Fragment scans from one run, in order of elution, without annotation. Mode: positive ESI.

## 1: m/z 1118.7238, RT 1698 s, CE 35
strong (>30%): 444.507 1030.080 1090.827 1100.429
medium (5-30%): 412.014 1086.371

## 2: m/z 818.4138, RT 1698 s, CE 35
strong (>30%): 679.769 736.297 736.958 778.037 786.599
medium (5-30%): 472.217 665.983 680.450 687.745 722.633 727.788 744.305 744.977 777.373 796.051 800.530 801.525 808.405
weak (<5%): 308.243 642.148 735.372

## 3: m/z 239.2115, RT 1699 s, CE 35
strong (>30%): 131.026 133.157 137.137 151.191 169.090 202.829 221.166 227.202
medium (5-30%): 123.126 145.063 148.888 157.061 165.087 166.121 173.074 185.151 195.171 203.851 208.227 209.265 212.892 223.077 224.223

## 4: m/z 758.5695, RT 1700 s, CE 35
strong (>30%): 281.055 502.354 596.034 736.263
medium (5-30%): 265.040 341.203 357.220 428.962 455.508 463.449 478.305 496.521 519.420 538.405 548.381 556.452 580.611 601.450 716.333 740.201 741.552 743.261
weak (<5%): 514.296 621.135 646.525 668.222

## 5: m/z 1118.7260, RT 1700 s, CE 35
strong (>30%): 476.231 826.163 1021.058 1032.988 1043.815 1073.953
medium (5-30%): 811.185 1091.658

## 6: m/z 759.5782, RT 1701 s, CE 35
strong (>30%): 411.235 496.315 532.806 540.750 553.328 553.943 597.238 623.116 638.441 669.325 678.273 689.125 696.043 723.332 741.351 742.173
medium (5-30%): 282.231 466.472 504.262 506.402 513.053 574.595 580.806 612.178 630.146 667.257 699.199 715.338

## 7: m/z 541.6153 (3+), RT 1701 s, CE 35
strong (>30%): 736.743
medium (5-30%): 491.529 509.963 525.765 737.438
weak (<5%): 680.152

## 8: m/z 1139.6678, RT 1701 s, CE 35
strong (>30%): 1081.577 1121.603

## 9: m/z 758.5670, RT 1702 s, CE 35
strong (>30%): 281.295 496.374 502.145 532.082 573.403 585.573 652.650 667.632 694.386 706.414 724.553
medium (5-30%): 265.045 267.259 285.323 298.731 330.117 341.090 415.214 429.053 443.055 502.760 520.218 595.992 629.246 703.991 711.033 742.587 744.117

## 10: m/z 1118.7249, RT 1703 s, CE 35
strong (>30%): 498.262 746.042 983.566 1091.231
medium (5-30%): 666.458 682.172 809.131 956.973 1058.995

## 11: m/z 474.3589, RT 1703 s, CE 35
strong (>30%): 414.331
medium (5-30%): 385.286

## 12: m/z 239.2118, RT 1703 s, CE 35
strong (>30%): 143.137 209.848 221.181
medium (5-30%): 108.942 139.161 152.065 161.144 162.900 167.164 171.163 180.044 183.159 185.154 193.001 194.121 196.234 197.221 207.219 211.253 219.262 222.049
weak (<5%): 131.124 175.046

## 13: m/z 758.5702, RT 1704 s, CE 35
strong (>30%): 281.186 379.427 496.247 573.632 596.320 603.225 642.418 687.497 700.692 749.470
medium (5-30%): 265.180 325.162 330.083 429.319 478.358 502.509 565.501 591.137 599.265 695.136 696.252 702.755 704.443 708.887 722.628 730.606 738.171 740.158

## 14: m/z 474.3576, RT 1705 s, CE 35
strong (>30%): 414.347
medium (5-30%): 385.336

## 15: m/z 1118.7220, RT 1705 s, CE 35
strong (>30%): 649.550 795.454 956.565 971.607 1098.647

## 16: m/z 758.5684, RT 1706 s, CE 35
strong (>30%): 281.250 293.080 341.094 353.118 496.350 573.732 575.457 669.432 686.298 715.045 740.200
medium (5-30%): 249.042 251.136 316.345 326.399 360.951 455.275 502.328 503.124 522.150 548.974 594.778 596.019 596.791 604.334 675.746 676.974 722.361

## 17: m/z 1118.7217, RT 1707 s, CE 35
strong (>30%): 590.642 891.965 982.505
medium (5-30%): 581.287 585.607 608.307 956.540 979.291 1054.778

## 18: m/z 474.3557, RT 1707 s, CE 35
strong (>30%): 414.357
medium (5-30%): 385.262
weak (<5%): 456.274

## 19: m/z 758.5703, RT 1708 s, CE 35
strong (>30%): 280.883 478.496 496.576 502.570 554.157 573.359 596.158 643.562 725.889 733.982 736.425 740.288
medium (5-30%): 265.158 267.207 316.106 341.258 408.126 505.307 520.515 575.675 578.510 654.086 703.296 716.874 722.290 735.596 738.595 741.126

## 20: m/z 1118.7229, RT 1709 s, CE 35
strong (>30%): 396.309 667.624 942.148 1056.390 1059.355 1074.284
medium (5-30%): 442.241 1071.815 1100.362

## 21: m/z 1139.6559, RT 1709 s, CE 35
strong (>30%): 1081.557 1121.590
medium (5-30%): 1010.575
weak (<5%): 1082.560

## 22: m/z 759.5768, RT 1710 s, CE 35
strong (>30%): 341.056 478.521 502.739 546.187 553.459 611.298 661.511
medium (5-30%): 282.132 298.949 334.909 416.693 497.349 505.053 507.442 545.286 558.179 564.956 576.548 579.294 613.334 615.914 618.309 659.207 666.053 672.200 684.157 741.154 750.967

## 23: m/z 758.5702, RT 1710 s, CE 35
strong (>30%): 281.071 438.249 478.508 496.436 502.249 581.936 593.303 739.632 740.507
medium (5-30%): 221.221 265.250 340.903 354.945 429.213 444.247 484.288 503.061 520.481 570.459 573.712 596.455 599.950 608.486 617.475 619.109 730.719

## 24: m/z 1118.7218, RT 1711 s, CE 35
strong (>30%): 382.778 801.352 1030.503 1100.779
medium (5-30%): 772.073 776.598 881.205 961.886

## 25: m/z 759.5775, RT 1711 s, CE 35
strong (>30%): 281.282 354.295 502.576 576.613 680.752 722.934 740.930 741.557
medium (5-30%): 249.905 282.338 341.229 372.200 430.125 439.277 443.365 477.218 497.374 568.465 574.483 579.045 588.638 621.314 625.462 647.734 690.729 714.733

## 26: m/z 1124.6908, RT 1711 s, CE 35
strong (>30%): 1066.530
medium (5-30%): 995.664 1106.605

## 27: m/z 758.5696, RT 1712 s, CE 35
strong (>30%): 298.947 428.907 478.546 484.023 496.389 502.400 646.134
medium (5-30%): 248.953 325.217 330.903 341.077 347.352 471.005 560.281 575.455 586.895 591.541 597.731 601.113 604.455 617.358 670.960 740.549
weak (<5%): 718.528 722.567

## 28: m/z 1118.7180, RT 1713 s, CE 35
strong (>30%): 552.481 1005.795 1050.497
medium (5-30%): 608.242 722.621 762.172 778.643 944.373 1001.059 1059.361

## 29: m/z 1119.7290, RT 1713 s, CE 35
strong (>30%): 485.547 618.025 667.923 680.306 838.290
medium (5-30%): 868.133 1101.154

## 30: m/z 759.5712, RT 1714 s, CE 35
strong (>30%): 281.228 497.430 503.451 563.945 649.982 678.560 718.496
medium (5-30%): 249.114 298.971 321.669 325.064 356.372 416.120 425.158 430.179 465.886 479.674 502.331 517.271 519.846 574.812 587.687 625.265 661.330 677.760 684.551 726.984 740.883

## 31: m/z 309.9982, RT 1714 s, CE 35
strong (>30%): 246.084 267.927 281.989
medium (5-30%): 177.023 202.031 203.981 209.227 244.020 247.037
weak (<5%): 208.189 245.194

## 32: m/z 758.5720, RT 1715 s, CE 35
strong (>30%): 267.301 324.975 340.990 496.331 502.709 595.276 596.558 628.482 671.159 720.233 740.583
medium (5-30%): 249.169 281.214 315.222 357.147 415.225 446.202 467.791 478.251 576.228 597.433 617.724 642.267 705.632 713.215
weak (<5%): 573.079

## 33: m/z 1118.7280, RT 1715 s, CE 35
strong (>30%): 485.342 486.126 633.564 663.172 1060.526 1064.093 1079.292
medium (5-30%): 681.170 779.315 906.944 908.210 938.380

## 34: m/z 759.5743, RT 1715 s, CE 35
strong (>30%): 280.992 282.111 341.289 472.878 484.227 493.004 495.480 503.212 504.059 564.914 587.309 597.352 608.382 714.901 723.072 740.745 741.528
medium (5-30%): 248.929 429.509 479.501 496.523 501.942 520.541 576.822 596.349 602.765 670.857 713.530

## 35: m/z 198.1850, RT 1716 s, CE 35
strong (>30%): 81.083 83.101 95.113 97.044 107.081 111.092
medium (5-30%): 67.055 98.123 114.052 135.064 142.098 156.167 163.198 180.188 181.104
weak (<5%): 91.032 110.146 154.189

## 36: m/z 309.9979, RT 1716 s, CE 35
strong (>30%): 246.090 267.951 282.033
medium (5-30%): 177.042 202.020 203.947 209.088 244.014 247.152
weak (<5%): 208.073

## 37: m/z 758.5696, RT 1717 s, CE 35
strong (>30%): 281.023 410.409 463.210 498.444 502.595 553.530 596.199 644.560 660.238 677.496 695.287 736.492 740.402
medium (5-30%): 293.113 336.820 341.150 355.050 365.304 429.061 478.758 485.342 496.201 504.095 506.245 580.420 614.856 726.183 726.932

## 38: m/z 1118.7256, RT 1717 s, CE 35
strong (>30%): 522.147 610.149 1100.477
medium (5-30%): 1005.535 1022.691

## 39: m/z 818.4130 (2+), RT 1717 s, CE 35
strong (>30%): 679.979 736.449 777.831 786.576 1164.470
medium (5-30%): 308.339 455.184 472.287 571.321 666.013 722.366 744.453 778.471 800.768 801.429 808.398 994.425 1065.402 1066.448 1165.555 1181.513 1221.520 1222.643 1359.519
weak (<5%): 642.379 687.715 728.056 1136.418

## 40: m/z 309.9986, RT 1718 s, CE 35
strong (>30%): 246.083 267.904 281.981
medium (5-30%): 176.983 201.935 204.075 209.150 244.022 245.070 247.178

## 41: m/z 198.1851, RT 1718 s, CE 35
strong (>30%): 83.117 95.110 97.080 107.083 121.108
medium (5-30%): 71.058 85.119 86.109 93.127 96.082 100.136 114.117 124.116 125.135 139.007 142.144 163.133 180.220 181.190
weak (<5%): 140.171

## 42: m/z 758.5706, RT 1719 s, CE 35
strong (>30%): 416.440 478.766 496.408 501.683 502.687 658.932 704.805
medium (5-30%): 265.036 280.798 300.369 324.253 429.061 529.197 565.008 577.790 596.590 601.981 615.752 620.899 701.698 706.788 715.307 722.202 732.331 740.515 741.402

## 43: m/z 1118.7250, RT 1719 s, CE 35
strong (>30%): 648.131 681.279 853.227 893.482 910.299 956.049 1033.593 1080.544
medium (5-30%): 938.082

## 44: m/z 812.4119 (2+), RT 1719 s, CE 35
strong (>30%): 681.163 737.769
medium (5-30%): 667.135 680.275 681.958 723.309 724.035 736.761 738.447 789.511 794.998 1165.526 1166.517 1167.486 1224.625
weak (<5%): 666.172 728.794 794.346 1067.550 1068.546 1223.554

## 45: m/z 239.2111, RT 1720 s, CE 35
strong (>30%): 133.015 174.141 183.190 197.066 198.099 203.928 221.117
medium (5-30%): 88.046 111.025 127.112 140.186 159.180 166.949 175.186 181.101 193.059 202.033 203.089 206.123 209.134 221.955 225.000 230.204
weak (<5%): 113.105

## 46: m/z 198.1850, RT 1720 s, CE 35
strong (>30%): 69.087 81.095 95.132 111.117 114.145 163.176 180.181
medium (5-30%): 71.074 84.034 90.952 99.057 109.060 125.168 154.151 156.084
weak (<5%): 105.002 177.108

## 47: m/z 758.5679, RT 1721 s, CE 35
strong (>30%): 267.337 281.174 478.401 496.353 502.526 520.274 546.269 575.662 580.651 711.732 722.325 728.486 736.208 740.466
medium (5-30%): 221.079 247.834 248.865 263.114 326.979 407.676 419.353 436.119 439.268 503.228 504.409 573.486 596.144 621.473

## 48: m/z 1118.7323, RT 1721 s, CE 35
strong (>30%): 665.809 681.279 1072.013 1082.164
medium (5-30%): 602.084 762.382

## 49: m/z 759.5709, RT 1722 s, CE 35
strong (>30%): 281.166 403.440 479.456 496.357 503.425 566.287 576.487 579.160 613.494 688.371 698.989 733.428 741.095 751.056
medium (5-30%): 342.014 435.170 502.228 505.507 547.259 574.681 575.402 604.384 625.169 672.908 685.280 722.832 726.992 737.786

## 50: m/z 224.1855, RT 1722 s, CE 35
strong (>30%): 207.164 208.153
medium (5-30%): 158.965 161.030 179.941 183.083 188.861 206.150 210.207
weak (<5%): 154.038 198.988 200.984

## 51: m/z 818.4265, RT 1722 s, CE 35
strong (>30%): 680.013 736.542 777.805 786.630
medium (5-30%): 472.343 666.039 722.433 723.116 744.290 778.447 800.693 801.538 808.372
weak (<5%): 308.280 687.769 745.027

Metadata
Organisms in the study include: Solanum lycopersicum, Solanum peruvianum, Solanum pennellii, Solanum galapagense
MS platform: LTQ-FT (Thermo Fisher Scientific)
Run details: organism: Solanum peruvianum; cultivar: LA3858; tissue: fruit
Dataset: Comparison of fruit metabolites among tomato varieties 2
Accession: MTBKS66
